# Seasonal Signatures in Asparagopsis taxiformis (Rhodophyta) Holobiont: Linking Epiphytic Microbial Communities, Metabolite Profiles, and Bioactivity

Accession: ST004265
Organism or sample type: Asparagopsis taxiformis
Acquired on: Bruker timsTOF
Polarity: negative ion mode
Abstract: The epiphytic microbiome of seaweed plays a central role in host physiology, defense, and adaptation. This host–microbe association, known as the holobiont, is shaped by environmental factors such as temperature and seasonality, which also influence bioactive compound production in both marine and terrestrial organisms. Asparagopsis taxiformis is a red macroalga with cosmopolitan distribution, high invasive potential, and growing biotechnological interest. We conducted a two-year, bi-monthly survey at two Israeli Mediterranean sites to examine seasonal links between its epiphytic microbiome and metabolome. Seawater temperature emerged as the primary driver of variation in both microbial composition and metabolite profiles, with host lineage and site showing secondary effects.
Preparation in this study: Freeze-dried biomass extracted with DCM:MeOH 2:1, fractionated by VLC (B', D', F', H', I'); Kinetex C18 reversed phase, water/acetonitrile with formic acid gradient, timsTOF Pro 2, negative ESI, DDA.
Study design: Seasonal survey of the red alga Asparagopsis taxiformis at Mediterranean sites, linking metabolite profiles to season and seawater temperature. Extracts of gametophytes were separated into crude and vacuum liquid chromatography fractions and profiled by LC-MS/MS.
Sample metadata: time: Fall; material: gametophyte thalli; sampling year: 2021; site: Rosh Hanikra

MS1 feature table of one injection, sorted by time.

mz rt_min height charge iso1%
143.9157 0.19 1.6e3 - -
310.8780 0.21 1.6e3 - -
204.9707 0.26 1.4e3 - -
143.0352 0.41 5.4e3 - -
117.0196 0.41 3.2e3 - -
142.9984 0.44 4.2e3 - -
198.8865 0.48 8.0e3 - -
127.0037 0.48 7.6e3 - -
206.9300 0.48 7.4e3 - -
208.9281 0.48 7.2e3 - -
158.9494 0.48 7.1e3 - -
145.0144 0.48 6.6e3 - -
194.9124 0.48 5.8e3 - -
159.0301 0.48 5.2e3 - -
242.8706 0.48 5.1e3 - -
113.0242 0.48 5.0e3 - -
115.0401 0.48 2.9e3 - -
182.9300 0.50 7.8e3 - -
438.6691 0.50 7.6e3 - -
428.6613 0.50 7.5e3 - -
296.7994 0.50 7.5e3 - -
340.8702 0.50 7.4e3 - -
149.0093 0.50 7.0e3 - -
124.9886 0.50 7.0e3 - -
250.8124 0.50 6.8e3 - -
112.9871 0.50 6.7e3 - -
478.6642 0.50 6.4e3 - -
330.8111 0.50 6.4e3 - -
352.8318 0.50 6.1e3 - -
338.7522 0.50 6.0e3 - -
120.9699 0.50 6.0e3 - -
294.8022 0.50 5.9e3 - -
414.6831 0.50 5.8e3 - -
332.8102 0.50 5.7e3 - -
192.9146 0.50 5.6e3 - -
316.7432 0.50 5.1e3 - -
248.9228 0.50 5.0e3 - -
412.6849 0.50 5.0e3 - -
534.6680 0.50 4.9e3 - -
174.8810 0.50 4.9e3 - -
356.8269 0.50 4.8e3 - -
416.6819 0.50 4.8e3 - -
397.7883 0.50 4.7e3 - -
324.8356 0.50 4.6e3 - -
476.6669 0.50 4.6e3 - -
438.7371 0.50 4.5e3 - -
157.0144 0.50 4.4e3 - -
406.7588 0.50 4.3e3 - -
139.0041 0.50 4.0e3 - -
136.9244 0.50 3.8e3 - -
182.9937 0.50 3.4e3 - -
138.9223 0.50 3.3e3 - -
245.9943 0.53 7.8e3 - -
346.7788 0.53 7.1e3 - -
436.8360 0.53 7.1e3 - -
101.0610 0.53 6.6e3 - -
114.9846 0.53 6.2e3 - -
115.0766 0.53 5.9e3 - -
217.0360 0.53 4.5e3 - -
185.0093 0.53 4.4e3 - -
358.8418 0.53 4.2e3 - -
356.8443 0.53 4.2e3 - -
303.0169 0.53 4.1e3 - -
445.7743 0.53 3.9e3 - -
375.8916 0.53 3.8e3 - -
774.5293 0.53 3.6e3 - -
206.8314 0.53 3.5e3 - -
228.8331 0.56 5.9e3 - -
134.9857 0.56 3.2e3 - -
312.8229 0.59 7.5e3 - -
258.8117 0.59 6.4e3 - -
254.8174 0.59 5.4e3 - -
342.6757 0.59 4.4e3 - -
344.6743 0.59 4.1e3 - -
159.0153 0.59 3.8e3 - -
166.8978 0.59 3.3e3 - -
180.9331 0.59 2.9e3 - -
157.0359 0.59 2.5e3 - -
198.8402 0.59 2.4e3 - -
187.0097 0.59 2.2e3 - -
316.8703 0.59 1.9e3 - -
332.9822 0.62 7.7e3 - -
390.6622 0.62 7.1e3 - -
200.8381 0.62 5.5e3 - -
392.6608 0.62 5.1e3 - -
359.0153 0.62 4.2e3 - -
317.0042 0.62 2.8e3 - -
160.9773 0.62 2.8e3 - -
178.9348 0.62 2.5e3 - -
517.5652 0.62 1.6e3 - -
220.9962 0.65 5.1e3 - -
337.7402 0.65 2.9e3 - -
202.8362 0.65 2.6e3 - -
314.8720 0.65 1.7e3 - -
360.9775 0.65 1.5e3 - -
388.6634 0.68 3.9e3 - -
111.0451 0.71 3.3e3 - -
215.8491 0.74 7.2e3 - -
357.8256 0.74 7.1e3 - -
217.8468 0.74 4.6e3 - -
213.8513 0.74 3.2e3 - -
442.6430 0.74 1.7e3 - -
232.8467 0.76 3.8e3 - -
217.8883 0.76 3.3e3 - -
386.7382 0.76 2.1e3 - -
439.6474 0.76 2.0e3 - -
515.5677 0.76 1.8e3 - -
170.9437 0.79 7.8e3 - -
436.6491 0.79 6.6e3 - -
230.8488 0.79 6.5e3 - -
153.9160 0.79 3.5e3 - -
563.5537 0.79 2.4e3 - -
444.6434 0.81 5.4e3 - -
446.6404 0.81 3.0e3 - -
414.8493 0.83 3.5e3 - -
228.8509 0.83 3.5e3 - -
355.8291 0.83 2.8e3 - -
416.8477 0.85 1.9e3 - -
369.8444 0.87 3.4e3 - -
303.0168 0.87 1.3e3 - -
262.8451 0.90 2.6e3 - -
232.9292 0.90 1.8e3 - -
170.8855 0.90 1.7e3 - -
364.7660 0.90 1.2e3 - -
412.8512 0.92 2.1e3 - -
226.8313 0.95 6.5e3 - -
111.0453 0.95 3.1e3 - -
718.3146 0.95 1.2e3 - -
284.8231 0.99 3.2e3 - -
286.8210 0.99 2.1e3 - -
398.6547 0.99 1.8e3 - -
240.8332 0.99 1.3e3 - -
330.8111 1.02 1.7e3 - -
332.8091 1.04 1.9e3 - -
128.8935 1.04 1.6e3 - -
142.9172 1.06 1.5e3 - -
316.8697 1.25 1.6e3 - -
412.8511 1.27 1.5e3 - -
180.8423 1.30 2.6e3 - -
298.9018 1.32 1.4e3 - -
256.8909 1.40 2.4e3 - -
121.0295 1.40 2.1e3 - -
320.9986 1.42 1.6e3 - -
322.9968 1.44 1.5e3 - -
322.8625 1.49 1.9e3 - -
252.7516 1.49 1.3e3 - -
250.7540 1.49 1.2e3 - -
156.9433 1.56 1.9e3 - -
116.9505 1.56 1.6e3 - -
363.8214 1.59 1.7e3 - -
356.8437 1.87 1.6e3 - -
398.6546 2.02 1.4e3 - -
186.9693 2.09 2.4e3 - -
310.8387 2.12 1.3e3 - -
288.8873 2.14 1.4e3 - -
398.6541 2.24 1.2e3 - -
264.9257 2.36 1.3e3 - -
304.8319 2.43 1.9e3 - -
118.9124 2.52 1.1e3 - -
306.8299 2.53 1.9e3 - -
120.9102 2.55 1.1e3 - -
352.6667 2.71 1.0e3 - -
560.6675 2.77 1.8e3 - -
116.9505 2.91 1.2e3 - -
142.9169 2.95 1.4e3 - -
368.7623 2.96 1.2e3 - -
276.7994 3.05 1.3e3 - -
186.9691 3.10 1.4e3 - -
220.8292 3.12 1.5e3 - -
322.8620 3.24 1.1e3 - -
116.9505 3.26 1.1e3 - -
264.9255 3.48 1.3e3 - -
222.9150 3.53 4.2e3 - -
288.8871 3.55 1.8e3 - -
246.8171 3.56 1.7e3 - -
246.9271 3.60 2.1e3 - -
248.8147 3.67 3.3e3 - -
394.8508 3.67 2.1e3 - -
416.8472 3.68 4.0e3 - -
438.7304 3.68 1.3e3 - -
412.8512 3.74 4.6e3 - -
250.8124 3.74 2.2e3 - -
306.8976 3.74 1.1e3 - -
142.9176 3.75 1.2e3 - -
296.8417 3.84 1.9e3 - -
122.0249 3.86 2.0e3 - -
294.8439 3.87 3.2e3 - -
338.8335 3.87 1.7e3 - -
328.8796 3.89 3.0e3 - -
292.8459 3.89 2.2e3 - -
262.9072 3.89 1.3e3 - -
274.8208 3.91 7.3e3 - -
276.8181 3.94 4.0e3 - -
140.9191 3.94 1.4e3 - -
306.8967 3.94 1.3e3 - -
288.9178 3.96 1.6e3 - -
116.9506 3.96 1.3e3 - -
272.8227 3.98 3.6e3 - -
434.8437 4.01 1.3e3 - -
286.9199 4.03 1.7e3 - -
174.9924 4.03 1.4e3 - -
368.7625 4.06 1.9e3 - -
416.6802 4.11 1.8e3 - -
276.8101 4.13 3.0e3 - -
547.6222 4.13 1.5e3 - -
422.6742 4.15 1.6e3 - -
312.9143 4.15 1.4e3 - -
545.6240 4.17 3.4e3 - -
543.6257 4.17 3.3e3 - -
138.0196 4.17 2.9e3 - -
366.7647 4.17 1.8e3 - -
541.6284 4.18 1.8e3 - -
204.9137 4.18 1.4e3 - -
278.8079 4.22 1.7e3 - -
462.6684 4.23 3.7e3 - -
418.6780 4.23 2.8e3 - -
528.6653 4.25 1.6e3 - -
420.6761 4.27 2.4e3 - -
468.6625 4.29 3.4e3 - -
420.1872 4.29 2.9e3 - -
526.6672 4.30 1.7e3 - -
406.7247 4.32 1.9e3 - -
514.7286 4.34 2.5e3 - -
512.7315 4.34 2.2e3 - -
400.8682 4.35 1.7e3 - -
296.7602 4.42 3.4e3 - -
396.7787 4.46 1.6e3 - -
306.8614 4.47 3.6e3 - -
308.8595 4.49 6.5e3 - -
354.8473 4.49 3.6e3 - -
394.7812 4.49 2.4e3 - -
352.8492 4.51 7.0e3 - -
310.8573 4.51 3.7e3 - -
350.8515 4.51 3.2e3 - -
334.8965 4.51 2.2e3 - -
508.5892 4.51 2.0e3 - -
186.9692 4.53 2.7e3 - -
437.7339 4.54 4.3e3 - -
510.5875 4.54 2.4e3 - -
204.9135 4.54 1.3e3 - -
442.7264 4.56 5.7e3 - -
290.7667 4.56 3.7e3 - -
324.7553 4.56 3.5e3 - -
318.7613 4.56 3.0e3 - -
114.9842 4.56 1.3e3 - -
436.7328 4.58 6.6e3 - -
474.6651 4.58 5.8e3 - -
435.7368 4.58 2.0e3 - -
478.6608 4.60 5.8e3 - -
246.9257 4.60 2.2e3 - -
480.6597 4.60 1.5e3 - -
472.6663 4.60 1.5e3 - -
144.0455 4.62 7.9e3 - -
248.9232 4.62 2.0e3 - -
304.9319 4.66 3.5e3 - -
522.6511 4.68 2.1e3 - -
524.6490 4.68 1.9e3 - -
273.1349 4.68 1.5e3 - -
260.9405 4.68 1.5e3 - -
366.8289 4.68 1.2e3 - -
179.0352 4.70 7.4e3 - -
559.6710 4.70 6.2e3 - -
257.1396 4.70 4.6e3 - -
366.7289 4.70 3.3e3 - -
264.8987 4.70 3.3e3 - -
225.1131 4.70 3.2e3 - -
364.7311 4.70 3.1e3 - -
181.1236 4.70 2.5e3 - -
378.7470 4.70 2.0e3 - -
386.8530 4.70 2.0e3 - -
558.6697 4.72 6.9e3 - -
566.6611 4.72 6.6e3 - -
262.9014 4.72 3.3e3 - -
388.8511 4.72 3.1e3 - -
380.7452 4.72 2.2e3 - -
390.8496 4.72 2.1e3 - -
557.6735 4.72 1.5e3 - -
142.9172 4.75 2.0e3 - -
182.9888 4.75 1.3e3 - -
448.8725 4.77 3.5e3 - -
446.8744 4.77 1.9e3 - -
450.8705 4.77 1.8e3 - -
403.8258 4.77 1.5e3 - -
242.1768 4.79 6.2e3 - -
177.0920 4.79 2.2e3 - -
316.8141 4.79 1.7e3 - -
462.8517 4.82 3.3e3 - -
464.8500 4.82 1.5e3 - -
591.6122 4.84 4.6e3 - -
589.6140 4.84 3.1e3 - -
157.1233 4.84 2.5e3 - -
436.7705 4.84 2.2e3 - -
438.7679 4.84 2.1e3 - -
314.8166 4.84 1.8e3 - -
209.1549 4.86 2.1e3 - -
424.8896 4.86 1.9e3 - -
420.8937 4.86 1.9e3 - -
298.9756 4.86 1.8e3 - -
253.1449 4.86 1.7e3 - -
332.7187 4.89 4.8e3 - -
422.8915 4.89 3.2e3 - -
114.8955 4.89 2.4e3 - -
392.7631 4.89 1.7e3 - -
140.9193 4.89 1.7e3 - -
400.8681 4.89 1.3e3 - -
370.8960 4.91 2.6e3 - -
474.7862 4.91 1.7e3 - -
390.7648 4.91 1.6e3 - -
116.8933 4.94 3.0e3 - -
236.0965 4.96 3.8e3 - -
593.6107 4.96 2.8e3 - -
548.6859 4.96 2.4e3 - -
310.8387 4.96 1.4e3 - -
236.9617 4.96 1.3e3 - -
496.6880 4.96 1.3e3 - -
652.5957 4.99 3.6e3 - -
178.8444 4.99 3.3e3 - -
180.8422 4.99 3.1e3 - -
178.0508 4.99 2.5e3 - -
476.7838 4.99 1.9e3 - -
466.7612 5.02 7.0e3 - -
468.7596 5.02 6.3e3 - -
650.5983 5.02 3.4e3 - -
464.7635 5.02 2.4e3 - -
154.1236 5.02 2.3e3 - -
546.6877 5.02 1.9e3 - -
465.7654 5.02 1.8e3 - -
264.8984 5.02 1.8e3 - -
534.7024 5.02 1.7e3 - -
532.7045 5.02 1.6e3 - -
648.6002 5.02 1.4e3 - -
454.8015 5.05 5.9e3 1 25
382.8219 5.05 4.3e3 - -
386.8177 5.05 3.9e3 - -
402.8340 5.05 3.0e3 - -
470.7576 5.05 2.6e3 - -
366.7477 5.05 1.9e3 - -
550.6835 5.05 1.8e3 - -
371.8408 5.08 5.1e3 - -
368.7450 5.08 3.2e3 - -
452.8037 5.08 2.7e3 - -
120.9096 5.08 1.9e3 - -
564.5964 5.08 1.7e3 - -
620.5875 5.11 2.8e3 - -
618.5899 5.11 2.7e3 - -
370.7432 5.11 1.9e3 - -
622.5862 5.11 1.4e3 - -
616.5919 5.11 1.4e3 - -
114.9846 5.13 1.8e3 - -
562.5974 5.13 1.6e3 - -
479.7447 5.16 5.0e3 - -
329.2334 5.16 1.8e3 - -
477.7461 5.16 1.5e3 - -
224.8762 5.16 1.1e3 - -
392.8440 5.19 5.8e3 - -
494.7739 5.19 5.7e3 - -
335.0510 5.19 4.1e3 - -
379.0410 5.19 3.4e3 - -
394.8423 5.19 3.1e3 - -
554.6944 5.19 3.1e3 - -
297.1708 5.19 2.8e3 - -
556.6913 5.19 2.3e3 - -
346.7386 5.19 1.3e3 - -
380.8800 5.19 1.3e3 - -
484.7368 5.21 6.2e3 - -
444.8408 5.21 4.1e3 - -
460.7351 5.21 2.5e3 - -
546.7377 5.21 2.2e3 - -
446.8388 5.21 2.0e3 - -
442.8426 5.21 2.0e3 - -
299.0447 5.21 1.9e3 - -
462.8883 5.21 1.8e3 - -
118.9115 5.24 2.3e3 - -
676.6635 5.27 6.6e3 - -
549.7592 5.27 6.0e3 1 43
678.6612 5.27 3.5e3 - -
674.6655 5.27 3.3e3 - -
547.7603 5.27 3.2e3 - -
261.0595 5.27 2.0e3 - -
606.6902 5.27 1.8e3 - -
369.6799 5.27 1.7e3 - -
516.6779 5.27 1.6e3 - -
228.8331 5.29 7.6e3 - -
456.8945 5.29 6.1e3 - -
457.8970 5.29 3.1e3 - -
195.1027 5.29 2.8e3 - -
476.8664 5.29 2.5e3 - -
310.7575 5.29 2.1e3 - -
167.1075 5.29 1.8e3 - -
548.7364 5.29 1.4e3 - -
478.8641 5.29 1.3e3 - -
564.7005 5.29 1.2e3 - -
226.8738 5.29 1.2e3 - -
226.8345 5.32 4.9e3 - -
458.6566 5.32 2.9e3 - -
276.8193 5.32 2.3e3 - -
392.6813 5.32 1.7e3 - -
333.1452 5.32 1.6e3 - -
188.9054 5.32 1.5e3 - -
602.5122 5.32 1.2e3 - -
